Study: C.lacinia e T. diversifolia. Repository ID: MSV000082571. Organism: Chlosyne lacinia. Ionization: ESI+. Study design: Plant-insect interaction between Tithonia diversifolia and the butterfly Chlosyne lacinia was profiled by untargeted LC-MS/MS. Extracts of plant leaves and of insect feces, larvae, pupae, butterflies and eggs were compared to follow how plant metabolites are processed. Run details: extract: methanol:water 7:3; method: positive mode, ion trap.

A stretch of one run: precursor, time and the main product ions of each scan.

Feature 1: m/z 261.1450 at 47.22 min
124.0524 (121) / 169.1450 (136) / 193.0538 (273) / 213.9595 (221) / 215.2410 (180) / 243.2479 (1000) / 244.2109 (383)

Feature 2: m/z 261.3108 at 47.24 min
108.1452 (125) / 193.9609 (1000) / 201.2108 (545) / 215.1479 (381)

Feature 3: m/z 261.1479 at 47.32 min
163.1788 (285) / 171.1788 (224) / 176.0233 (569) / 194.1480 (527) / 203.0232 (366) / 216.1796 (716) / 225.1784 (202) / 233.2729 (331) / 237.9603 (432) / 243.1689 (1000)

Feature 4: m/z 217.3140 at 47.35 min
137.0852 (74) / 175.0021 (1000) / 176.0233 (274) / 194.0863 (96) / 198.1796 (76) / 214.9297 (81)

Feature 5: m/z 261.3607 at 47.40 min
176.0316 (774) / 186.9909 (205) / 203.2105 (1000) / 215.1486 (407) / 217.2096 (228) / 218.8982 (708) / 220.0230 (347) / 237.9691 (688) / 243.0699 (886) / 243.2067 (167)

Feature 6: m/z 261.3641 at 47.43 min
143.1168 (395) / 165.0543 (296) / 183.2107 (237) / 216.1483 (428) / 217.2110 (130) / 219.9941 (425) / 243.2469 (1000) / 257.9915 (211)

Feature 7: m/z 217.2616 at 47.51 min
81.1429 (302) / 175.0314 (365) / 176.0094 (1000)

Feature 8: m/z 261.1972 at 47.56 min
200.9606 (161) / 215.1769 (1000) / 219.0230 (410) / 232.9935 (251) / 243.2451 (610)

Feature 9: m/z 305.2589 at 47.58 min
173.0533 (96) / 227.9668 (358) / 237.0544 (188) / 251.9490 (350) / 263.9657 (1000) / 276.8981 (217) / 279.8987 (211) / 280.9609 (413) / 281.9580 (644)

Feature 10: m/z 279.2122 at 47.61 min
149.1531 (474) / 194.0466 (337) / 201.1061 (259) / 205.1443 (438) / 219.1186 (1000) / 221.2735 (52) / 252.7422 (120) / 256.0757 (64)

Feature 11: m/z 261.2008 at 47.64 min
165.1482 (134) / 202.9289 (72) / 215.1736 (102) / 220.0541 (122) / 225.1172 (155) / 237.9596 (80) / 243.1824 (1000) / 246.8672 (74)

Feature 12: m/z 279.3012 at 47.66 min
149.1569 (283) / 194.0462 (154) / 201.1523 (170) / 205.1665 (134) / 219.1224 (1000) / 235.0858 (48) / 237.8855 (58) / 255.8875 (76)

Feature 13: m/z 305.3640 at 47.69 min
132.0856 (134) / 149.1167 (94) / 173.0544 (82) / 175.0853 (153) / 179.2103 (172) / 184.1472 (72) / 207.1168 (196) / 227.9385 (127) / 237.0853 (114) / 246.2417 (154) / 253.9286 (56) / 258.9153 (194) / 260.1795 (173) / 263.9141 (615) / 276.8964 (193) / 281.9517 (1000) / 283.2731 (393) / 286.9617 (150) / 291.1169 (357)

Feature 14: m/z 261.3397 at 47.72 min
141.0207 (257) / 144.0542 (305) / 155.1792 (240) / 173.1279 (524) / 199.0234 (181) / 201.1798 (253) / 215.2130 (442) / 216.1271 (1000) / 218.8653 (122) / 219.9172 (190) / 234.1483 (313) / 238.0544 (800) / 243.0856 (649) / 245.2106 (545) / 256.0023 (565)

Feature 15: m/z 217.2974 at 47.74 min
175.0062 (249) / 176.0332 (1000) / 192.9592 (78) / 201.2095 (54)

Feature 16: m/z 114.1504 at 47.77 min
72.3025 (51) / 83.2702 (128) / 90.1446 (281) / 101.7005 (1000) / 111.6297 (192)

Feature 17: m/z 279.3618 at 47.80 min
149.0856 (615) / 201.0506 (184) / 205.0903 (174) / 212.0545 (81) / 219.1066 (1000) / 219.9915 (54) / 251.1116 (107) / 255.9609 (44)

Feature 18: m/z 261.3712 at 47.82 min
172.9300 (58) / 181.0225 (49) / 189.2031 (62) / 203.0853 (91) / 215.1647 (650) / 219.9715 (231) / 243.1883 (1000) / 249.0232 (104) / 250.9667 (204)

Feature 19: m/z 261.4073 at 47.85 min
197.2421 (77) / 199.0226 (50) / 205.0543 (60) / 215.1735 (534) / 215.2501 (110) / 218.2728 (95) / 225.2359 (1000) / 233.0423 (263) / 243.1487 (488)

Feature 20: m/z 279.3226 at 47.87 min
149.1515 (988) / 173.1208 (98) / 201.1331 (254) / 205.1078 (229) / 215.1798 (157) / 219.1358 (1000) / 220.9899 (69) / 225.1797 (96) / 237.9293 (68) / 252.0231 (72)

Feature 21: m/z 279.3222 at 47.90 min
149.0896 (863) / 173.1445 (96) / 201.0864 (224) / 205.1934 (145) / 219.1092 (1000) / 220.2105 (49) / 233.1477 (115) / 243.1792 (43) / 255.8894 (64)

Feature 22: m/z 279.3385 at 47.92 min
149.0923 (679) / 201.1608 (167) / 205.1280 (163) / 219.1301 (1000) / 237.8360 (83) / 255.9509 (81) / 276.0863 (43)

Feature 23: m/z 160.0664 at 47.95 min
91.1023 (1000) / 118.0546 (584) / 136.0232 (664) / 142.0542 (744)

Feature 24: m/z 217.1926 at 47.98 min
175.0353 (1000) / 193.0655 (132)

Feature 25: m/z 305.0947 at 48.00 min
236.9035 (155) / 258.8980 (74) / 264.0426 (144) / 276.9811 (371) / 281.9209 (1000) / 282.9630 (313) / 284.7189 (79) / 287.2781 (141)

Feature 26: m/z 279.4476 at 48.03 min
149.1120 (382) / 201.1963 (59) / 205.1540 (110) / 219.1361 (1000) / 220.0914 (47) / 221.0231 (65) / 233.1750 (149) / 238.0683 (59) / 256.0622 (87) / 258.3077 (91)

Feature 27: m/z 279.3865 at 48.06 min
149.1041 (177) / 201.0502 (89) / 205.2222 (87) / 219.1320 (1000) / 233.0400 (105) / 233.2838 (47) / 255.1200 (62) / 255.7769 (52) / 276.8681 (47)

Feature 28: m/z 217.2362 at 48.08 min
136.0530 (317) / 146.0858 (909) / 160.1478 (179) / 175.1164 (599) / 176.0179 (73) / 193.0898 (1000)

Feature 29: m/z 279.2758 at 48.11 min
149.1196 (550) / 173.1154 (79) / 201.1388 (105) / 204.9756 (115) / 205.1938 (93) / 219.1454 (1000) / 223.2299 (93) / 233.1519 (112) / 242.9608 (54) / 255.9353 (99) / 261.2324 (42)

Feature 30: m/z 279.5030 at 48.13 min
149.1126 (656) / 201.1218 (187) / 205.1392 (331) / 219.1165 (1000) / 237.8045 (42) / 251.1649 (50) / 255.9279 (125)

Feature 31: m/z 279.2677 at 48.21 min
149.1310 (440) / 201.1465 (130) / 205.0805 (115) / 219.1020 (1000) / 233.1194 (79) / 259.0617 (74)

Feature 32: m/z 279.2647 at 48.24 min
149.1122 (465) / 201.0990 (122) / 205.1480 (231) / 219.1481 (1000) / 233.0766 (131) / 238.0212 (59) / 260.2418 (71)

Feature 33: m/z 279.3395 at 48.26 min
149.1240 (436) / 201.1677 (112) / 205.1387 (202) / 219.1241 (1000) / 233.1203 (56) / 238.0140 (45)

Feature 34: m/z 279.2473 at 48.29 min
149.0907 (305) / 201.1371 (212) / 205.1454 (143) / 219.1390 (1000) / 251.0233 (52) / 261.2477 (44)

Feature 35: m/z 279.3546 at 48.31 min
149.1382 (452) / 201.2216 (78) / 205.1620 (191) / 219.1254 (1000)

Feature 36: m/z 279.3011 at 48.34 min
149.1035 (423) / 201.1592 (274) / 205.2066 (290) / 219.1112 (1000) / 252.7735 (43) / 255.8812 (116)

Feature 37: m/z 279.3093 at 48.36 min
149.1134 (514) / 201.1723 (229) / 205.0673 (86) / 219.1623 (1000) / 233.1075 (51) / 236.9444 (44) / 254.9296 (48) / 256.0019 (48) / 266.7769 (42)

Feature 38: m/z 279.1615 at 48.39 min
149.0745 (322) / 201.1546 (118) / 205.1294 (81) / 219.1145 (1000) / 237.0097 (61) / 250.1180 (47) / 251.0080 (53) / 255.9306 (82)

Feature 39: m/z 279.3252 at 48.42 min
149.1201 (631) / 173.2107 (44) / 179.1483 (78) / 201.1524 (114) / 205.0438 (188) / 205.2306 (89) / 219.1096 (1000) / 220.1796 (59) / 255.8201 (133) / 256.0586 (42)

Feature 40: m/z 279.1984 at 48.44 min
149.1174 (468) / 191.1823 (61) / 201.1632 (61) / 204.7891 (44) / 205.1532 (262) / 219.0929 (1000) / 219.2666 (120) / 233.1369 (141) / 256.0205 (60) / 263.1481 (86)

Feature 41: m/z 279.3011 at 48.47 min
149.1527 (384) / 201.1508 (219) / 205.1440 (241) / 219.1269 (1000) / 255.8729 (59)

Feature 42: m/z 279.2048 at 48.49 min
149.1009 (491) / 201.1547 (95) / 204.8716 (105) / 205.1446 (129) / 219.1125 (1000)

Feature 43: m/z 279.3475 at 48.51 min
149.1377 (389) / 201.1057 (156) / 203.2106 (46) / 205.1369 (247) / 219.1452 (1000)

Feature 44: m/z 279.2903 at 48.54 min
149.1427 (520) / 201.0998 (218) / 205.0781 (247) / 219.1255 (1000) / 220.1642 (54) / 256.0347 (67)

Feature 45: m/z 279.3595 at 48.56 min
149.1259 (561) / 191.1169 (46) / 201.1747 (185) / 205.1320 (157) / 219.1422 (1000) / 220.9605 (42) / 233.2337 (57) / 255.9417 (61)

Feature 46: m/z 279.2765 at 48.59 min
149.1392 (1000) / 201.1682 (159) / 205.1889 (490) / 215.0855 (60) / 219.1221 (843) / 251.0482 (158) / 252.0234 (43) / 261.1478 (103) / 268.8982 (110) / 270.0543 (64)

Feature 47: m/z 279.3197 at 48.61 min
149.1332 (443) / 201.1349 (110) / 205.1079 (133) / 219.0897 (1000) / 254.0858 (47) / 255.9599 (46) / 261.2406 (55)

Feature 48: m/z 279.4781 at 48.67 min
149.1098 (391) / 191.0862 (45) / 201.0811 (103) / 205.1396 (415) / 219.1504 (1000) / 250.9920 (94)

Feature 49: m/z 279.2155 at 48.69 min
149.0900 (616) / 201.1252 (356) / 205.0684 (253) / 219.1478 (1000) / 237.9917 (42) / 250.8273 (42)

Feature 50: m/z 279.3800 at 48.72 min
145.0543 (50) / 149.1277 (708) / 201.1061 (282) / 205.1162 (391) / 219.1569 (1000) / 223.1839 (58) / 255.9400 (41) / 256.8673 (42) / 262.2106 (73)

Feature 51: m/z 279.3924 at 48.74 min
149.1029 (601) / 201.1085 (223) / 205.1082 (241) / 219.1016 (1000) / 230.2731 (41) / 237.8763 (90) / 250.9207 (44)

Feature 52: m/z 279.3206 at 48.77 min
149.0816 (442) / 201.1099 (125) / 205.0141 (113) / 205.2343 (131) / 219.1170 (1000) / 261.1601 (46)

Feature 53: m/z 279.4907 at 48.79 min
149.1062 (650) / 190.8085 (62) / 201.1405 (385) / 204.9758 (111) / 205.2348 (154) / 219.1116 (1000) / 238.0583 (47) / 238.8509 (68) / 250.9194 (42)

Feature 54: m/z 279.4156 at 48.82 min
149.0937 (374) / 173.1747 (43) / 201.1000 (67) / 205.0889 (243) / 219.1306 (1000) / 221.0233 (51) / 250.9688 (61)

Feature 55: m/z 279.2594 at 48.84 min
149.1124 (1000) / 201.1081 (212) / 205.1258 (308) / 219.1489 (813) / 233.0809 (74)

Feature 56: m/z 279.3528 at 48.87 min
149.0989 (557) / 201.1032 (223) / 205.1960 (276) / 219.1105 (1000) / 256.9297 (47)

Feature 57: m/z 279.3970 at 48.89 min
149.1145 (474) / 200.9983 (79) / 201.2224 (54) / 205.1842 (193) / 219.1087 (1000)

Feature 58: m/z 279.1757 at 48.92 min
149.0877 (477) / 201.0885 (100) / 205.1382 (329) / 219.1364 (1000) / 242.2106 (44) / 250.0376 (41) / 250.9773 (114) / 255.1704 (45) / 258.8671 (40)

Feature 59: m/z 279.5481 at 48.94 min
149.0798 (546) / 191.0590 (52) / 201.2043 (199) / 204.8734 (53) / 205.1348 (146) / 219.1499 (1000) / 233.1344 (72)

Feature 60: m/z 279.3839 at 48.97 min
149.0882 (591) / 201.1626 (136) / 205.1421 (251) / 219.1401 (1000) / 233.0515 (85) / 246.9922 (53) / 255.8608 (54)

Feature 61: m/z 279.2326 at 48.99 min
149.0907 (557) / 200.8888 (99) / 201.1390 (215) / 204.8680 (115) / 205.1705 (243) / 219.1498 (1000) / 250.9856 (64) / 262.0880 (44)

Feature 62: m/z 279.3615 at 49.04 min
149.0983 (458) / 190.9921 (54) / 201.1148 (143) / 205.1402 (282) / 219.1370 (1000) / 251.0687 (45)

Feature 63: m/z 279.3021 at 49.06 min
149.1187 (761) / 201.0490 (153) / 201.1952 (43) / 205.0630 (317) / 205.2232 (48) / 219.1434 (1000) / 236.9604 (43) / 237.9541 (88) / 251.0272 (176) / 255.9133 (66) / 261.1931 (69)
